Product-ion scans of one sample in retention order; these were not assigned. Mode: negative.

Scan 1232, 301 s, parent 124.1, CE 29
(59.7 6), (61.8 43), (79.2 13), (79.8 46), (80.8 4), (90.7 20), (92.9 2), (96.1 2), (96.9 8), (104.9 9), (106.8 4), (107.8 1), (123.9 100).

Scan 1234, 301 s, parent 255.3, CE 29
(84.8 4), (118.9 3), (128.9 3), (129.9 9), (167.0 7), (180.1 2), (184.1 5), (185.1 3), (192.2 6), (193.1 4), (194.0 3), (195.3 9), (203.0 3), (210.1 13), (211.1 30), (212.4 8), (213.3 3), (222.8 6), (225.1 10), (226.3 4), (227.1 4), (227.8 3), (235.9 7), (237.2 46), (238.0 4), (239.2 7), (241.0 3), (255.3 100).

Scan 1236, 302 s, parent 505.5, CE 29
(161.0 5), (313.3 10), (343.2 100), (344.2 17), (475.5 8), (476.6 2), (487.3 2).

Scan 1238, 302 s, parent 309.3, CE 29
(114.9 4), (137.0 4), (155.0 12), (171.0 12), (193.0 11), (209.2 3), (247.3 2), (263.0 3), (265.2 5), (291.1 100), (292.2 17).

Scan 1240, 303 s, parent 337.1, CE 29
(104.9 5), (123.0 46), (125.0 22), (136.9 3), (141.0 100), (194.9 19), (217.1 3), (275.0 2), (319.2 33).

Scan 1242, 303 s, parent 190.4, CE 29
(145.8 1), (146.7 1), (173.1 2), (176.0 1), (190.1 100).

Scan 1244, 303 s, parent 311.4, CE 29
(139.0 3), (155.0 2), (170.9 69), (172.0 6), (183.0 6), (185.1 7), (201.1 36), (202.2 4), (210.1 4), (211.1 3), (248.8 2), (267.3 2), (275.2 28), (276.3 5), (292.4 16), (293.2 100), (294.2 20).

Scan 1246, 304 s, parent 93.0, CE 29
(91.9 9), (92.9 100).

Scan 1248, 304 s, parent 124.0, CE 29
(59.8 5), (61.6 31), (79.6 26), (80.8 6), (90.8 26), (96.9 8), (104.1 2), (104.8 6), (105.9 1), (108.9 7), (123.8 100).

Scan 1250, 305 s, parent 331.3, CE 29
(313.3 100), (314.3 23), (331.3 26).

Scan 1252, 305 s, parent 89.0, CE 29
(58.9 1), (88.8 100).

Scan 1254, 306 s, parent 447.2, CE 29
(148.8 12), (158.9 5), (178.9 4), (240.9 3), (267.2 3), (268.3 1), (347.1 11), (348.2 2), (359.3 1), (367.3 1), (417.1 26), (418.3 7), (429.4 1), (431.2 1), (432.3 5), (433.3 1), (447.2 100).

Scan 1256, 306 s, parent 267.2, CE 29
(122.9 12), (124.9 13), (127.0 43), (127.8 5), (136.9 6), (139.0 15), (141.0 16), (142.9 16), (150.9 4), (153.0 3), (184.9 8), (204.8 2), (207.1 4), (223.1 100), (224.0 16), (225.1 4), (231.1 10), (239.2 2), (249.1 64), (250.2 9), (267.1 7).

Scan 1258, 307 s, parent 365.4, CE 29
(321.2 5), (347.3 100), (348.3 21).

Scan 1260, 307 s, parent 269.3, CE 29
(155.0 6), (157.0 51), (158.1 2), (169.0 3), (171.0 69), (172.2 5), (181.1 4), (195.2 2), (224.5 3), (225.2 11), (233.2 2), (251.1 100), (252.2 17), (267.0 3).

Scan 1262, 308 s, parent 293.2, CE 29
(171.1 25), (185.1 8), (186.1 4), (197.1 2), (236.1 4), (274.1 3), (275.2 100).

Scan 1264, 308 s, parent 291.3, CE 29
(125.1 6), (127.1 3), (171.0 12), (185.1 100), (186.1 8), (193.0 6), (197.1 12), (199.1 4), (209.1 6), (213.0 2), (223.2 2), (245.2 2), (247.2 20), (248.3 3), (273.1 50), (274.2 11), (275.2 5), (289.3 6).

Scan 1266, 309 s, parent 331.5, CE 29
(313.3 100), (314.2 25), (331.3 27).

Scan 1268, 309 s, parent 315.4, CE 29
(141.0 3), (155.1 3), (171.1 14), (172.2 4), (201.1 4), (269.3 3), (277.2 3), (278.3 4), (279.2 11), (280.2 2), (293.3 2), (295.2 19), (296.4 28), (297.3 100), (298.2 18), (311.4 12), (312.7 3), (313.3 13).

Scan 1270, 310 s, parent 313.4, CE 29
(141.0 8), (153.0 4), (155.1 4), (156.9 8), (171.1 27), (172.1 2), (185.1 2), (187.0 5), (200.9 19), (251.3 5), (277.2 20), (278.2 4), (293.3 5), (294.5 10), (295.3 100), (296.3 19).

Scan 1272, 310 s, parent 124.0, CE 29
(61.7 48), (79.6 35), (90.7 35), (104.0 1), (104.9 4), (123.9 100).

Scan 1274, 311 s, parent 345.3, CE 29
(313.4 100), (314.3 17), (327.3 4), (331.4 32), (332.3 7).

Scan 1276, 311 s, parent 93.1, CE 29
(62.1 1), (92.8 100).

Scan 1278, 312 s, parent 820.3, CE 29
(419.3 2), (658.8 2), (671.6 52), (672.6 23), (673.6 13), (683.5 8), (684.5 11), (697.5 100), (698.5 71), (699.6 65), (700.6 9), (741.5 14), (742.6 10), (743.5 16), (756.6 98), (757.6 48), (758.7 31), (770.8 2).

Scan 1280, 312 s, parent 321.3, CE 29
(97.0 3), (149.0 2), (165.1 7), (207.1 3), (263.3 7), (277.2 19), (285.3 3), (303.2 100).

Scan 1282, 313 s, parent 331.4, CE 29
(313.3 100), (314.3 23), (331.3 25).

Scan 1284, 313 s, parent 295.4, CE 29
(171.0 73), (172.1 6), (179.0 2), (185.0 4), (186.1 4), (195.2 2), (251.3 2), (276.2 2), (277.2 100), (278.1 16).

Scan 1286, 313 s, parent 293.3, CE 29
(124.9 5), (141.0 5), (149.1 8), (167.2 3), (171.1 3), (185.1 100), (186.2 9), (193.1 4), (197.0 35), (198.1 3), (209.1 5), (221.1 23), (223.2 3), (235.4 5), (236.0 54), (237.1 5), (248.3 7), (249.3 19), (250.1 3), (257.3 2), (275.1 27), (276.2 4).

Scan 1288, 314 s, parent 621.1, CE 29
(364.5 2), (477.1 4), (519.0 7), (533.0 4), (537.0 100), (551.1 20), (561.1 10), (579.1 21), (590.8 2).

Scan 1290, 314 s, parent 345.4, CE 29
(313.4 100), (314.4 20), (327.3 3), (331.3 26), (332.4 7).

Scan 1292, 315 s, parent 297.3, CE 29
(169.0 43), (170.2 5), (183.0 5), (199.0 5), (251.3 2), (279.2 100), (280.2 20).

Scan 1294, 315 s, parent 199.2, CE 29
(181.0 1), (199.1 100).

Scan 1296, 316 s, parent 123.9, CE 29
(59.9 7), (61.7 46), (79.6 27), (90.8 33), (108.0 3), (123.8 100).

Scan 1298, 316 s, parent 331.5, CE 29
(313.2 100), (314.2 24), (331.3 27).

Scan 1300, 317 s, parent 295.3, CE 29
(124.9 12), (136.9 4), (139.0 14), (141.0 10), (151.0 19), (153.1 2), (155.1 48), (156.1 4), (167.0 3), (171.0 2), (185.0 11), (197.1 3), (235.2 6), (237.2 3), (251.2 100), (252.2 18), (259.3 6), (277.2 43), (278.3 7).

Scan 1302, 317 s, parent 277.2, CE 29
(191.0 2), (192.0 3), (206.1 2), (233.1 100), (234.1 17).

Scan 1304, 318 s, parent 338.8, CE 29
(170.0 5), (182.9 6), (184.0 13), (195.0 7), (213.9 5), (251.3 4), (253.1 5), (254.2 5), (260.2 4), (266.3 4), (267.2 5), (276.3 4), (277.3 44), (279.4 11), (282.5 4), (283.5 4), (294.2 9), (295.3 51), (296.4 7), (303.4 5), (305.9 5), (307.1 10), (310.3 4), (311.3 8), (320.4 25), (321.4 100), (322.3 4), (338.9 12).

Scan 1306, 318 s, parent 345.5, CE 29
(313.4 100), (314.3 21), (327.3 3), (331.3 30), (332.4 7).

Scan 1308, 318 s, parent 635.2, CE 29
(467.2 4), (491.2 3), (533.2 3), (551.0 100), (575.1 3), (593.1 8).

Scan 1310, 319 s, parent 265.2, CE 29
(96.7 100), (221.1 8), (265.3 3).

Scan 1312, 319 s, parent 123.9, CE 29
(61.8 28), (76.9 3), (79.7 42), (90.8 23), (91.8 5), (104.9 4), (123.9 100).

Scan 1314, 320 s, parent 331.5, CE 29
(313.3 100), (314.3 24), (331.3 26).

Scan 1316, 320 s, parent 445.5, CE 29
(190.9 11), (295.3 5), (313.3 100), (314.4 19), (331.3 20), (332.4 5), (415.4 40), (416.5 14), (427.3 14), (428.4 6).

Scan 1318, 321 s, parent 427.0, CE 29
(213.1 100).

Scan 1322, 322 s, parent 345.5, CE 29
(313.4 100), (314.4 21), (331.4 28), (332.4 7).

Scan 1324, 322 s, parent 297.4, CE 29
(155.1 10), (171.0 93), (172.1 7), (182.9 3), (252.2 2), (253.2 11), (254.3 4), (261.2 3), (279.2 100), (280.3 22), (281.1 2), (282.0 3), (295.3 3), (297.3 7).

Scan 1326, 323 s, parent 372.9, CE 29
(241.1 2), (283.1 7), (311.1 78), (313.4 3), (323.4 2), (329.4 3), (331.2 10), (337.2 2), (341.4 100), (345.3 3), (353.4 3), (354.4 11), (355.3 15), (356.5 4), (357.2 7), (359.3 35).

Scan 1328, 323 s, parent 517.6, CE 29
(341.4 4), (385.3 78), (386.3 21), (427.4 100), (428.4 35), (443.3 2), (487.4 5), (488.4 2), (517.5 9).

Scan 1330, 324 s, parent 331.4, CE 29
(313.3 100), (314.3 23), (331.3 27).

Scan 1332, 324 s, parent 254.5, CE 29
(140.1 1), (222.2 1), (233.3 6), (234.2 24), (235.5 6), (237.1 2), (254.5 100).

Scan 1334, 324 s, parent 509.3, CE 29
(253.4 4), (254.4 100), (255.4 3).

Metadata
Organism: Nicotiana tabacum
Run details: material: leaf; method: LC-MS negative ion mode, Thermo LTQ; strain: White Burley
Dataset: M-CMV infected Nicotiana tabacum
Repository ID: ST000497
